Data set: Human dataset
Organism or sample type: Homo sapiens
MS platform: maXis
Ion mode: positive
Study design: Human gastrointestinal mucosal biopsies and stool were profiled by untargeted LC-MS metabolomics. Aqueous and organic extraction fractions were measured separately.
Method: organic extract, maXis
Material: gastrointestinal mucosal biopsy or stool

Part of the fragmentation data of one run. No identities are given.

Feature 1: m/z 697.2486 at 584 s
659.202 ... 100
581.168 ... 20
637.224 ... 16
660.201 ... 16
184.052 ... 6
393.035 ... 6
638.221 ... 6
525.115 ... 6
582.169 ... 6
336.979 ... 4
677.213 ... 4
526.114 ... 3

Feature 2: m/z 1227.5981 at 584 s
520.442 ... 100
204.062 ... 84
264.236 ... 45
521.444 ... 30
502.434 ... 16
186.055 ... 15
205.065 ... 14
366.095 ... 14
682.470 ... 12
844.506 ... 12
503.437 ... 10
1006.528 ... 10
282.243 ... 10
538.449 ... 9
265.239 ... 9
522.452 ... 9
126.041 ... 9
1007.535 ... 8
138.039 ... 6
490.434 ... 6
504.447 ... 5
845.505 ... 5
683.481 ... 5
252.236 ... 5
184.052 ... 4
1210.588 ... 4
144.050 ... 4
539.455 ... 4
1209.589 ... 3
168.046 ... 3
523.453 ... 3
109.017 ... 3
521.506 ... 3
256.234 ... 3
528.120 ... 3
127.053 ... 3

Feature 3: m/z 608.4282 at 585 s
184.064 ... 100
104.103 ... 27
608.426 ... 25
425.372 ... 25
426.374 ... 12
185.068 ... 10
590.415 ... 9
173.011 ... 5
264.248 ... 5
82.068 ... 5
438.365 ... 5
126.048 ... 4
258.091 ... 4
163.001 ... 4
186.005 ... 4
124.990 ... 4
93.067 ... 3
111.110 ... 3
201.135 ... 3
427.294 ... 3
592.430 ... 3
151.140 ... 3
507.343 ... 3
354.214 ... 3
105.108 ... 3
159.108 ... 3
181.011 ... 3
427.383 ... 3
443.189 ... 3
203.136 ... 3
588.320 ... 3
173.045 ... 3
331.201 ... 3
166.055 ... 3
199.181 ... 3
337.138 ... 3

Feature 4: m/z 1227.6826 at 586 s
520.478 ... 100
204.076 ... 69
264.255 ... 58
521.481 ... 34
186.066 ... 19
1006.609 ... 14
502.469 ... 14
366.117 ... 11
844.565 ... 9
538.487 ... 9
682.515 ... 9
265.258 ... 8
503.472 ... 8
205.079 ... 7
522.485 ... 7
126.051 ... 6
1007.613 ... 6
282.261 ... 5
845.572 ... 5
539.488 ... 5
256.249 ... 5
144.059 ... 5
252.252 ... 5
184.065 ... 4
683.526 ... 4
504.481 ... 4
690.208 ... 3
168.058 ... 3
1209.669 ... 3
138.049 ... 3
283.269 ... 3
163.050 ... 3
700.531 ... 3
490.477 ... 2
786.546 ... 2
325.091 ... 2

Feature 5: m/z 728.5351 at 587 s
339.279 ... 100
337.264 ... 45
340.283 ... 21
390.266 ... 17
392.281 ... 17
587.519 ... 15
184.069 ... 14
265.246 ... 9
307.291 ... 9
341.286 ... 9
294.307 ... 8
391.270 ... 8
109.101 ... 8
95.083 ... 7
588.526 ... 7
155.006 ... 7
308.285 ... 7
149.129 ... 7
338.268 ... 6
121.103 ... 6
111.116 ... 5
135.116 ... 5
591.520 ... 5
292.294 ... 5
247.240 ... 5
147.114 ... 4
137.132 ... 4
446.289 ... 4
305.278 ... 4
153.125 ... 3
393.285 ... 3
365.291 ... 3
96.089 ... 3
139.109 ... 3
151.148 ... 3
107.088 ... 3

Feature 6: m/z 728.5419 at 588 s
339.283 ... 100
337.267 ... 54
390.268 ... 23
340.285 ... 21
338.272 ... 17
392.284 ... 15
587.530 ... 9
588.527 ... 9
591.522 ... 9
184.071 ... 8
292.292 ... 7
391.270 ... 7
294.310 ... 7
263.231 ... 7
109.100 ... 6
135.118 ... 6
161.130 ... 6
247.238 ... 5
165.159 ... 5
341.296 ... 5
464.306 ... 4
307.293 ... 4
95.085 ... 4
305.280 ... 4
97.065 ... 4
121.100 ... 4
728.545 ... 3
306.280 ... 3
163.144 ... 3
393.286 ... 3
308.293 ... 3
109.067 ... 3
149.128 ... 3
462.295 ... 3
93.069 ... 3
265.247 ... 3

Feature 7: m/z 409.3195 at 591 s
184.070 ... 100
264.262 ... 73
151.076 ... 21
265.264 ... 21
185.076 ... 19
177.089 ... 18
165.091 ... 17
121.098 ... 15
337.195 ... 15
191.104 ... 13
209.115 ... 12
166.088 ... 11
167.099 ... 11
125.000 ... 11
163.014 ... 11
319.184 ... 11
123.079 ... 10
229.150 ... 10
215.142 ... 10
139.072 ... 10
166.058 ... 10
163.110 ... 9
359.235 ... 9
137.057 ... 9
250.100 ... 9
179.100 ... 8
201.127 ... 8
261.191 ... 8
97.101 ... 7
194.128 ... 7
224.022 ... 7
230.152 ... 7
284.219 ... 7
127.112 ... 7
149.100 ... 7
173.096 ... 7

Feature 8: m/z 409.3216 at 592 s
184.070 ... 100
264.263 ... 56
124.997 ... 19
265.265 ... 19
319.188 ... 15
163.013 ... 14
151.075 ... 13
165.092 ... 9
157.014 ... 9
158.989 ... 8
185.076 ... 8
338.209 ... 8
323.213 ... 7
337.196 ... 7
215.142 ... 7
266.270 ... 7
119.082 ... 7
142.984 ... 7
262.241 ... 7
163.074 ... 7
177.087 ... 6
193.033 ... 6
233.146 ... 6
187.147 ... 6
200.993 ... 6
147.076 ... 6
213.040 ... 6
98.983 ... 6
250.088 ... 5
263.026 ... 5
377.252 ... 5
121.100 ... 5
162.943 ... 5
234.268 ... 5
131.078 ... 5
287.260 ... 5

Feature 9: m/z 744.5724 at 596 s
184.079 ... 100
603.550 ... 99
604.554 ... 34
605.559 ... 22
185.085 ... 11
339.295 ... 10
306.287 ... 8
263.243 ... 8
135.122 ... 7
337.289 ... 7
265.259 ... 6
95.092 ... 6
247.249 ... 6
601.533 ... 5
147.121 ... 5
340.300 ... 4
606.575 ... 4
123.124 ... 4
267.276 ... 4
603.617 ... 4
111.123 ... 4
163.152 ... 4
133.104 ... 4
109.104 ... 4
149.139 ... 3
310.318 ... 3
138.065 ... 3
205.204 ... 3
313.281 ... 3
341.313 ... 3
153.135 ... 3
446.357 ... 3
184.017 ... 3
270.307 ... 3
308.302 ... 2
185.117 ... 2

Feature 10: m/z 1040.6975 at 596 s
536.518 ... 100
264.276 ... 77
518.508 ... 46
537.520 ... 30
506.507 ... 22
519.509 ... 20
252.278 ... 15
265.281 ... 15
1022.688 ... 14
520.520 ... 10
860.628 ... 9
282.286 ... 8
861.639 ... 8
538.524 ... 7
698.570 ... 6
273.273 ... 6
247.250 ... 6
507.506 ... 5
272.268 ... 5
184.080 ... 5
699.582 ... 4
490.512 ... 4
1023.691 ... 4
211.213 ... 4
254.260 ... 4
508.514 ... 4
315.278 ... 4
185.087 ... 3
860.749 ... 3
282.831 ... 3
808.621 ... 3
247.974 ... 3
450.356 ... 3
536.416 ... 3
266.276 ... 3
519.575 ... 3

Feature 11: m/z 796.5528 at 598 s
184.076 ... 100
146.984 ... 11
613.484 ... 10
614.484 ... 7
738.477 ... 6
625.521 ... 5
737.477 ... 5
749.508 ... 5
796.552 ... 5
656.570 ... 5
655.568 ... 4
794.594 ... 4
125.003 ... 3
185.079 ... 3
97.070 ... 3
407.246 ... 3
390.290 ... 2
750.517 ... 2
341.310 ... 2
639.496 ... 2
604.545 ... 2

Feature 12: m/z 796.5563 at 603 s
184.077 ... 100
613.486 ... 19
737.479 ... 15
146.986 ... 12
614.488 ... 9
796.559 ... 9
655.571 ... 7
738.483 ... 5
125.008 ... 4
185.081 ... 4
625.531 ... 4
750.516 ... 4
603.535 ... 3
749.515 ... 3
786.603 ... 3
739.485 ... 3
656.578 ... 3
195.004 ... 2
504.351 ... 2
339.291 ... 2
506.359 ... 2
787.608 ... 2
164.006 ... 2
609.489 ... 2

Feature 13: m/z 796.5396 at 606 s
184.074 ... 100
613.474 ... 11
146.982 ... 10
737.471 ... 8
185.076 ... 7
738.478 ... 7
614.479 ... 6
655.553 ... 6
625.515 ... 6
786.590 ... 5
656.565 ... 4
611.461 ... 4
125.000 ... 3
735.507 ... 3
749.500 ... 3
626.513 ... 3
204.085 ... 3
121.101 ... 3
796.539 ... 3
469.192 ... 3
186.075 ... 3
339.287 ... 3
605.538 ... 2
612.460 ... 2
338.152 ... 2
504.338 ... 2
358.314 ... 2
657.494 ... 2
99.085 ... 2
654.650 ... 2
506.353 ... 2
657.574 ... 2
211.084 ... 2
59.969 ... 2
653.544 ... 2
736.492 ... 2

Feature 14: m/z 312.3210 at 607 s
312.322 ... 100
102.089 ... 7
116.110 ... 5
157.991 ... 4
137.093 ... 4
170.993 ... 4
133.964 ... 4
310.302 ... 4
284.300 ... 4
157.095 ... 4
123.113 ... 3
130.121 ... 3
179.079 ... 3
254.072 ... 3
158.153 ... 3
297.324 ... 3
310.253 ... 3
138.130 ... 3
149.018 ... 3
242.075 ... 3
172.146 ... 3
91.056 ... 3
172.125 ... 3
265.263 ... 3
269.974 ... 3
114.092 ... 3
173.094 ... 3
266.154 ... 3
136.972 ... 3
214.212 ... 3
294.305 ... 3
127.984 ... 3
155.081 ... 3
185.945 ... 3
211.966 ... 3
228.236 ... 3

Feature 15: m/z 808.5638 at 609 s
146.980 ... 100
808.564 ... 68
184.071 ... 65
625.502 ... 53
749.491 ... 44
626.505 ... 21
603.522 ... 20
750.494 ... 16
604.523 ... 10
627.510 ... 7
751.497 ... 6
465.228 ... 5
605.527 ... 5
724.432 ... 4
665.363 ... 3
541.374 ... 3
627.440 ... 3
751.435 ... 3
124.999 ... 3
135.114 ... 2
121.103 ... 2
164.990 ... 2
185.074 ... 2
629.458 ... 2
753.461 ... 2
147.983 ... 2
466.230 ... 2
502.314 ... 2

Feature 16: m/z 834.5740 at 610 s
184.070 ... 100
146.980 ... 45
651.516 ... 23
834.577 ... 23
775.504 ... 19
185.074 ... 14
652.514 ... 14
649.502 ... 12
654.604 ... 12
776.576 ... 11
773.495 ... 11
832.570 ... 10
650.516 ... 10
629.531 ... 10
652.583 ... 9
631.541 ... 8
341.300 ... 8
778.597 ... 8
776.508 ... 8
653.555 ... 7
777.440 ... 7
777.509 ... 7
653.456 ... 7
774.492 ... 7
630.547 ... 7
506.341 ... 7
654.658 ... 6
121.103 ... 6
396.162 ... 6
504.336 ... 6
718.502 ... 6
98.984 ... 6
323.230 ... 6
577.509 ... 6
778.442 ... 6
736.613 ... 5

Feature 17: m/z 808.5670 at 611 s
146.981 ... 100
808.567 ... 71
625.504 ... 54
749.493 ... 48
184.072 ... 36
626.507 ... 25
603.522 ... 25
750.497 ... 21
604.526 ... 9
627.510 ... 6
751.500 ... 5
465.230 ... 5
605.529 ... 3
541.376 ... 3
665.365 ... 3
147.984 ... 3
724.438 ... 2
263.233 ... 2
629.462 ... 2
627.449 ... 2
751.437 ... 2
466.235 ... 2

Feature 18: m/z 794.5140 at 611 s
184.072 ... 100
611.453 ... 75
735.442 ... 48
612.455 ... 31
794.515 ... 28
736.444 ... 23
185.075 ... 12
613.462 ... 11
146.981 ... 10
737.451 ... 9
186.075 ... 4
125.000 ... 4
757.543 ... 3
277.212 ... 2
589.467 ... 2

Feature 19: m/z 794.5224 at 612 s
611.459 ... 100
184.073 ... 99
735.450 ... 51
612.461 ... 32
794.521 ... 25
736.452 ... 23
185.076 ... 15
146.982 ... 13
613.466 ... 12
737.460 ... 7
186.078 ... 4
757.554 ... 3
614.472 ... 3
124.999 ... 2
738.468 ... 2

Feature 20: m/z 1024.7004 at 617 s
520.522 ... 100
264.277 ... 73
521.524 ... 31
265.281 ... 17
502.509 ... 16
282.287 ... 13
252.277 ... 13
1006.690 ... 8
844.629 ... 6
504.519 ... 5
682.580 ... 5
1008.686 ... 5
522.529 ... 4
503.518 ... 4
808.604 ... 4
163.066 ... 4
204.091 ... 4
491.519 ... 4
145.055 ... 3
1007.682 ... 3
538.535 ... 3
539.539 ... 3
845.639 ... 3
198.984 ... 3
539.357 ... 3
244.722 ... 3
490.510 ... 3
846.649 ... 3
521.632 ... 3
388.299 ... 3
603.535 ... 3
521.368 ... 3
845.753 ... 3
561.545 ... 2
683.589 ... 2
782.588 ... 2

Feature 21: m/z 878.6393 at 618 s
264.276 ... 100
518.505 ... 65
536.515 ... 52
252.274 ... 38
184.079 ... 35
506.507 ... 27
265.282 ... 27
537.519 ... 24
247.249 ... 18
698.567 ... 17
519.511 ... 17
272.265 ... 16
282.286 ... 15
520.519 ... 12
699.577 ... 10
860.637 ... 9
538.521 ... 8
253.277 ... 8
146.986 ... 8
518.580 ... 7
507.510 ... 7
273.268 ... 6
861.642 ... 6
185.082 ... 6
605.566 ... 6
314.284 ... 6
283.290 ... 6
260.145 ... 5
504.361 ... 5
507.383 ... 5
539.542 ... 5
282.329 ... 5
506.367 ... 5
556.545 ... 5
603.553 ... 5
257.919 ... 4

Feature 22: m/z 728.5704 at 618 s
339.296 ... 100
337.281 ... 64
184.079 ... 23
338.283 ... 21
340.301 ... 21
390.285 ... 18
587.551 ... 13
392.298 ... 13
307.306 ... 10
121.105 ... 9
589.565 ... 7
391.288 ... 7
292.304 ... 6
123.121 ... 6
588.553 ... 6
294.323 ... 5
341.307 ... 5
305.289 ... 5
393.301 ... 5
161.138 ... 5
308.307 ... 5
460.291 ... 5
135.120 ... 5
151.152 ... 5
591.551 ... 5
306.286 ... 4
590.576 ... 4
293.306 ... 4
177.167 ... 4
95.088 ... 4
111.119 ... 4
97.104 ... 4
175.151 ... 4
149.136 ... 4
277.224 ... 4
289.295 ... 4

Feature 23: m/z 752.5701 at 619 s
184.078 ... 100
361.282 ... 28
185.080 ... 12
392.302 ... 11
362.282 ... 10
119.089 ... 8
135.122 ... 7
203.184 ... 6
186.080 ... 6
307.306 ... 5
612.542 ... 5
750.633 ... 5
393.304 ... 5
707.511 ... 4
204.189 ... 4
161.134 ... 4
749.629 ... 4
330.283 ... 4
164.014 ... 4
264.276 ... 4
387.287 ... 4
121.103 ... 4
615.507 ... 4
191.189 ... 4
295.330 ... 4
577.526 ... 3
752.563 ... 3
133.105 ... 3
149.136 ... 3
105.076 ... 3
146.984 ... 3
611.557 ... 3
339.296 ... 3
504.365 ... 3
129.057 ... 3
608.573 ... 3

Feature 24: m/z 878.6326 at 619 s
264.275 ... 100
536.512 ... 65
518.501 ... 58
537.516 ... 32
252.274 ... 21
506.500 ... 19
184.077 ... 17
519.505 ... 16
265.279 ... 16
272.264 ... 14
282.285 ... 12
698.568 ... 11
247.248 ... 10
520.515 ... 8
283.288 ... 8
253.278 ... 8
860.618 ... 7
507.504 ... 7
508.520 ... 5
146.994 ... 5
808.598 ... 5
521.524 ... 5
254.257 ... 5
861.633 ... 5
145.054 ... 5
266.280 ... 4
603.538 ... 4
264.333 ... 4
125.004 ... 4
478.341 ... 4
444.347 ... 3
538.526 ... 3
153.936 ... 3
315.286 ... 3
862.629 ... 3
283.327 ... 3

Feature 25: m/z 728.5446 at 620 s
339.284 ... 100
337.269 ... 67
340.286 ... 27
392.287 ... 24
390.270 ... 20
184.071 ... 20
338.271 ... 17
587.530 ... 12
307.293 ... 10
308.292 ... 10
247.241 ... 9
294.311 ... 9
589.544 ... 9
121.102 ... 8
161.130 ... 8
305.278 ... 6
135.115 ... 5
111.080 ... 5
341.296 ... 5
588.531 ... 5
591.515 ... 5
175.145 ... 4
109.102 ... 4
149.130 ... 4
591.549 ... 4
151.144 ... 4
95.084 ... 4
265.250 ... 4
123.115 ... 4
263.234 ... 4
462.292 ... 3
292.293 ... 3
147.116 ... 3
351.248 ... 3
125.094 ... 3
590.553 ... 3

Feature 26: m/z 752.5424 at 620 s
184.071 ... 100
361.267 ... 47
185.075 ... 12
392.285 ... 12
362.273 ... 9
578.511 ... 6
577.503 ... 6
613.546 ... 6
121.103 ... 6
294.308 ... 5
749.614 ... 5
307.292 ... 5
203.178 ... 5
186.076 ... 5
164.006 ... 5
389.302 ... 5
750.578 ... 4
707.506 ... 4
363.278 ... 4
145.098 ... 4
139.111 ... 3
466.326 ... 3
313.262 ... 3
133.103 ... 3
393.289 ... 3
184.103 ... 3
279.265 ... 3
247.236 ... 3
245.225 ... 3
708.484 ... 3
201.165 ... 3
285.211 ... 3
161.096 ... 3
131.136 ... 3
339.281 ... 3
185.130 ... 3

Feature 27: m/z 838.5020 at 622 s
184.063 ... 100
146.974 ... 15
750.420 ... 14
655.447 ... 11
579.503 ... 10
779.435 ... 10
838.498 ... 9
751.426 ... 8
778.556 ... 8
567.368 ... 7
652.489 ... 7
835.553 ... 7
580.499 ... 7
692.350 ... 7
637.436 ... 6
653.512 ... 6
691.354 ... 6
776.477 ... 6
568.364 ... 6
778.444 ... 5
652.545 ... 5
654.444 ... 5
777.412 ... 5
748.402 ... 5
656.456 ... 5
836.547 ... 5
186.067 ... 4
185.069 ... 4
389.164 ... 4
652.577 ... 4
653.436 ... 4
657.451 ... 4
669.395 ... 4
761.419 ... 4
781.453 ... 4
577.472 ... 4

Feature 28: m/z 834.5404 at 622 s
184.064 ... 100
146.975 ... 58
834.542 ... 49
651.492 ... 36
776.543 ... 27
775.469 ... 21
655.449 ... 18
652.496 ... 14
629.506 ... 14
779.438 ... 13
776.478 ... 12
653.439 ... 11
506.327 ... 11
649.478 ... 11
691.357 ... 10
652.550 ... 10
653.511 ... 10
831.645 ... 9
777.421 ... 9
185.063 ... 9
147.980 ... 9
630.515 ... 9
654.564 ... 9
263.225 ... 8
111.076 ... 8
267.246 ... 7
368.150 ... 7
750.417 ... 7
650.482 ... 7
748.378 ... 7
773.464 ... 7
502.294 ... 7
146.996 ... 7
777.548 ... 7
722.420 ... 6
748.423 ... 6

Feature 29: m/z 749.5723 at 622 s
184.063 ... 100
361.252 ... 12
185.067 ... 11
749.571 ... 5
577.482 ... 4
606.508 ... 4
611.499 ... 3
605.506 ... 3
707.454 ... 2
163.997 ... 2
392.267 ... 2
269.212 ... 2
124.995 ... 2

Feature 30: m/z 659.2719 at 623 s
659.271 ... 100
272.154 ... 3
484.418 ... 2
341.194 ... 2
354.163 ... 2
264.254 ... 2
308.923 ... 2
323.119 ... 2
477.109 ... 2
135.068 ... 2
184.058 ... 2
204.085 ... 2
291.210 ... 2
170.983 ... 2
321.225 ... 2
365.002 ... 2
129.056 ... 2
247.188 ... 1
639.300 ... 1
109.091 ... 1
259.158 ... 1
262.232 ... 1
466.304 ... 1
314.161 ... 1
634.324 ... 1
237.096 ... 1
212.052 ... 1
391.178 ... 1
196.042 ... 1
231.060 ... 1
355.169 ... 1
492.130 ... 1
619.310 ... 1
509.271 ... 1
583.314 ... 1
173.107 ... 1

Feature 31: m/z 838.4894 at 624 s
184.061 ... 100
655.439 ... 23
779.415 ... 14
838.486 ... 12
146.972 ... 12
781.445 ... 11
579.487 ... 11
580.491 ... 10
656.439 ... 9
655.513 ... 9
836.537 ... 8
185.064 ... 8
750.404 ... 8
652.487 ... 8
654.554 ... 7
780.422 ... 7
775.456 ... 7
776.453 ... 6
835.529 ... 6
653.552 ... 6
751.418 ... 6
776.530 ... 6
691.338 ... 6
653.498 ... 6
656.524 ... 5
652.553 ... 5
630.517 ... 5
834.519 ... 5
777.534 ... 5
304.068 ... 4
778.546 ... 4
752.395 ... 4
598.310 ... 4
657.462 ... 4
568.358 ... 4
576.457 ... 4

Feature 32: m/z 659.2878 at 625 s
659.290 ... 100
264.257 ... 7
184.063 ... 7
96.038 ... 5
204.080 ... 5
307.173 ... 5
478.308 ... 4
258.020 ... 4
109.027 ... 4
138.049 ... 4
530.558 ... 4
263.056 ... 4
585.554 ... 4
337.078 ... 4
355.234 ... 4
256.079 ... 4
274.080 ... 4
278.278 ... 4
229.130 ... 4
389.355 ... 4
97.065 ... 4
97.098 ... 4
642.295 ... 4
162.138 ... 3
107.085 ... 3
123.041 ... 3
376.246 ... 3
620.425 ... 3
348.894 ... 3
390.234 ... 3
393.082 ... 3
527.212 ... 3
321.223 ... 3
611.250 ... 3
292.080 ... 3
350.995 ... 3

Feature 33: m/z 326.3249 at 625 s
326.326 ... 100
256.252 ... 32
257.253 ... 19
238.867 ... 7
135.110 ... 6
324.333 ... 6
243.873 ... 5
185.232 ... 5
101.015 ... 5
121.093 ... 5
163.144 ... 5
117.089 ... 5
230.869 ... 5
324.304 ... 5
154.120 ... 5
169.023 ... 5
191.138 ... 5
309.217 ... 5
268.250 ... 4
149.015 ... 4
162.130 ... 4
228.871 ... 4
131.043 ... 4
233.890 ... 4
307.207 ... 4
220.080 ... 4
230.130 ... 4
284.285 ... 4
145.094 ... 4
251.888 ... 4
267.119 ... 4
190.016 ... 4
159.120 ... 4
208.868 ... 4
275.160 ... 4
324.201 ... 4

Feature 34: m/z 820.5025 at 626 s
184.066 ... 100
637.447 ... 16
185.068 ... 13
761.432 ... 9
820.502 ... 6
633.549 ... 6
638.454 ... 5
817.535 ... 5
762.437 ... 4
639.454 ... 4
818.542 ... 3
186.069 ... 3
816.527 ... 3
124.996 ... 2
146.973 ... 2

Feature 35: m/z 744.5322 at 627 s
184.069 ... 100
603.515 ... 58
604.518 ... 22
605.529 ... 11
185.071 ... 6
265.245 ... 5
123.116 ... 4
601.501 ... 4
267.261 ... 3
135.113 ... 3
683.470 ... 3
263.229 ... 3
742.544 ... 2
109.098 ... 2
95.085 ... 2
107.084 ... 2

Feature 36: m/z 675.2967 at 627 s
675.297 ... 100
184.072 ... 19
643.275 ... 8
367.188 ... 7
313.260 ... 7
369.200 ... 5
264.260 ... 4
407.187 ... 4
314.288 ... 4
184.100 ... 3
655.310 ... 3
312.139 ... 3
407.273 ... 3
619.245 ... 3
155.107 ... 3
409.159 ... 3
280.297 ... 3
367.266 ... 3
600.977 ... 3
140.070 ... 3
283.139 ... 3
416.913 ... 3
531.361 ... 3
204.083 ... 3
558.898 ... 3
253.122 ... 3
206.086 ... 3
513.155 ... 3
283.280 ... 3
377.184 ... 2
412.210 ... 2
517.370 ... 2
563.164 ... 2
348.048 ... 2
170.988 ... 2
267.196 ... 2

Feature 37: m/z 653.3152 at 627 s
653.315 ... 100
597.255 ... 12
637.316 ... 7
184.069 ... 7
385.207 ... 7
228.080 ... 6
353.178 ... 5
225.066 ... 5
541.192 ... 5
367.191 ... 5
235.295 ... 5
391.091 ... 5
265.127 ... 5
281.120 ... 4
214.073 ... 4
464.216 ... 4
138.066 ... 4
273.083 ... 4
369.204 ... 4
285.126 ... 4
449.158 ... 4
506.330 ... 4
300.282 ... 4
311.142 ... 4
161.035 ... 4
115.847 ... 4
335.175 ... 4
227.083 ... 4
383.747 ... 4
599.266 ... 4
197.057 ... 3
297.142 ... 3
350.265 ... 3
456.230 ... 3
626.926 ... 3
255.067 ... 3

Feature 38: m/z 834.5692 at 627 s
184.069 ... 100
146.979 ... 38
651.510 ... 22
834.567 ... 21
655.471 ... 21
775.494 ... 14
779.456 ... 13
629.530 ... 12
652.571 ... 12
776.506 ... 11
652.515 ... 11
776.567 ... 10
773.482 ... 8
653.525 ... 7
168.065 ... 7
373.091 ... 6
465.224 ... 6
779.566 ... 6
832.569 ... 6
451.364 ... 6
778.586 ... 5
777.526 ... 5
649.491 ... 5
605.532 ... 5
627.512 ... 5
299.246 ... 5
166.054 ... 4
653.459 ... 4
294.980 ... 4
185.133 ... 4
330.270 ... 4
647.567 ... 4
750.436 ... 4
109.106 ... 4
653.570 ... 4
775.657 ... 4

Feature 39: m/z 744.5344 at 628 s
184.070 ... 100
603.516 ... 52
604.520 ... 21
605.527 ... 14
109.100 ... 7
265.245 ... 6
601.504 ... 6
185.073 ... 6
339.278 ... 5
606.526 ... 4
603.601 ... 4
337.267 ... 3
602.504 ... 3
135.115 ... 3
125.001 ... 3
121.098 ... 3
267.262 ... 3
683.473 ... 3
264.261 ... 3
537.505 ... 3
137.130 ... 3
682.459 ... 3
146.978 ... 3
306.266 ... 3
333.196 ... 3
742.549 ... 3
163.145 ... 2
308.289 ... 2
133.104 ... 2
123.118 ... 2
341.297 ... 2
151.148 ... 2

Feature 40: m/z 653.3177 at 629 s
653.316 ... 100
367.194 ... 17
264.256 ... 15
597.275 ... 12
337.201 ... 11
374.187 ... 11
147.029 ... 10
184.071 ... 10
223.053 ... 10
162.073 ... 10
215.151 ... 9
336.659 ... 9
300.293 ... 9
311.132 ... 9
424.788 ... 9
133.102 ... 9
260.157 ... 9
281.123 ... 9
292.291 ... 9
337.170 ... 9
385.218 ... 9
282.261 ... 8
448.187 ... 8
228.081 ... 8
485.423 ... 8
129.128 ... 8
211.103 ... 8
232.078 ... 8
349.326 ... 8
256.070 ... 8
230.138 ... 8
447.158 ... 8
448.154 ... 8
507.298 ... 8
576.184 ... 8
616.071 ... 8
